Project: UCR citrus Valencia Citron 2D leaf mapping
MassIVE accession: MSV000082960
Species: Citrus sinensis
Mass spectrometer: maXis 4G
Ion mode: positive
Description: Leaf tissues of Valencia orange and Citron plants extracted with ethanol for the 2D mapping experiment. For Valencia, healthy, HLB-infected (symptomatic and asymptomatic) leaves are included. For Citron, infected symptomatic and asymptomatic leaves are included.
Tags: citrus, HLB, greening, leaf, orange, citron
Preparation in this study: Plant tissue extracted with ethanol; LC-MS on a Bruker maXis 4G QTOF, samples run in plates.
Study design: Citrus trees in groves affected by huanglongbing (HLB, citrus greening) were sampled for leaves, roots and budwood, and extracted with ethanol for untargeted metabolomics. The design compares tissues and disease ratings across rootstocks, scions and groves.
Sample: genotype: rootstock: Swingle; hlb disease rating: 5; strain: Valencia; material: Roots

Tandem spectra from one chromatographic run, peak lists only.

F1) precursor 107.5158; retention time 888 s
mz,intensity
86.0038,999
95.0107,382
87.0038,328
97.0086,191
94.9065,171
98.0326,162
98.0130,137
99.9461,122
100.0223,122
96.0081,108
99.0215,98

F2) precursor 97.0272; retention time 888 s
mz,intensity
87.0024,999
90.9475,122
86.0059,96
77.9939,70
88.9519,64

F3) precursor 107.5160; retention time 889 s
mz,intensity
86.0052,999
87.0036,378
96.0091,320
95.0069,273
104.0156,256
85.9563,203
104.0357,186
88.0042,168
88.9509,168
90.9467,122
97.0018,64

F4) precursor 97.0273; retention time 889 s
mz,intensity
87.0032,999
95.0094,282
93.0076,98

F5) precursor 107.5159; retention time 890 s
mz,intensity
88.0039,999
95.0118,745
88.0231,602
87.0032,555
103.9558,476
96.0024,460
78.9973,412
86.0043,380
93.0938,333
88.9025,301

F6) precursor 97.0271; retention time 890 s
mz,intensity
87.0044,999
78.9986,44
85.9976,38

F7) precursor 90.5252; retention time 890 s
mz,intensity
87.0030,999
88.0220,277
77.9981,67
77.0087,34
86.9066,22
87.9949,20

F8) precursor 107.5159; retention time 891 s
mz,intensity
87.0036,999
86.0057,724
95.0114,641
96.9994,348
79.0173,330
96.0095,284
105.0308,275
78.9957,257
98.0143,238
83.0120,192
90.9024,174
97.9507,156

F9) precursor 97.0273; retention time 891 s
mz,intensity
87.0022,999
94.0095,171
78.0007,151
95.0083,145
86.0045,81
89.0089,72
78.9839,67
90.9479,64

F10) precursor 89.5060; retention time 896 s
mz,intensity
87.0032,999
86.0049,59
77.9969,45
87.0693,11

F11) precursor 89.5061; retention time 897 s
mz,intensity
87.0033,999
86.0059,80
77.9982,25
88.0031,11
82.9951,10

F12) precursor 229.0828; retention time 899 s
mz,intensity
229.0857,999
181.9486,598
186.9554,420
204.9634,410
163.9397,373
146.9582,161
226.9534,153
145.9292,128
175.0366,126
147.0394,113
185.0590,96
136.9516,91
90.9421,90
141.9613,85
159.9615,83
157.0638,76
135.9435,75
128.9500,71
164.9526,61
213.0211,58
199.0381,55
153.9516,53
114.9466,51
119.0510,50
125.9612,46
168.9160,46
181.9770,46
186.0553,46

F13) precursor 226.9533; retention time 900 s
mz,intensity
163.9376,999
204.9665,523
181.9500,519
145.9281,471
186.9548,388
184.9659,384
131.0489,208
175.0392,208
128.9509,196
187.9570,196
138.9669,176
146.9610,176
114.9705,160
143.9587,156
161.9441,156
174.9894,152
91.0486,140
113.9610,136
90.9449,128
115.0528,128
179.9795,128
204.0193,120
155.0567,116
177.9712,116
205.9580,116
85.9437,112
154.0698,112
164.9417,112

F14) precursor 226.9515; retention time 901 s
mz,intensity
181.9496,999
204.9644,839
163.9401,539
146.9607,377
186.9541,370
184.9696,326
114.9709,310
161.9411,214
159.9699,169
179.9820,144
145.9313,131
128.9458,121
201.9898,121
122.9487,109
131.9665,96
91.0519,89
97.9694,89
125.9641,86
132.9693,86
112.9747,83
203.9760,83
154.9481,80
178.9751,80
202.9593,80
91.9535,73
120.9305,73
136.9485,73
160.9723,73

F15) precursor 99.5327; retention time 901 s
mz,intensity
87.0034,999
96.0082,579
90.9477,120
97.0091,79
86.0048,74
88.0025,59
98.0070,56
77.9984,55
88.0219,47
88.9507,39
89.9393,34
82.9954,19
81.9389,18
95.0103,15

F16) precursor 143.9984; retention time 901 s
mz,intensity
97.9684,999
84.9597,515
131.9726,388
113.9647,312
136.9570,185
115.9766,155
117.9651,117
120.0212,113
122.0191,96
100.9298,82
128.9522,79
99.9676,72
102.9694,72
74.9498,69
135.9419,69
98.9671,62
138.9964,58
123.0840,48
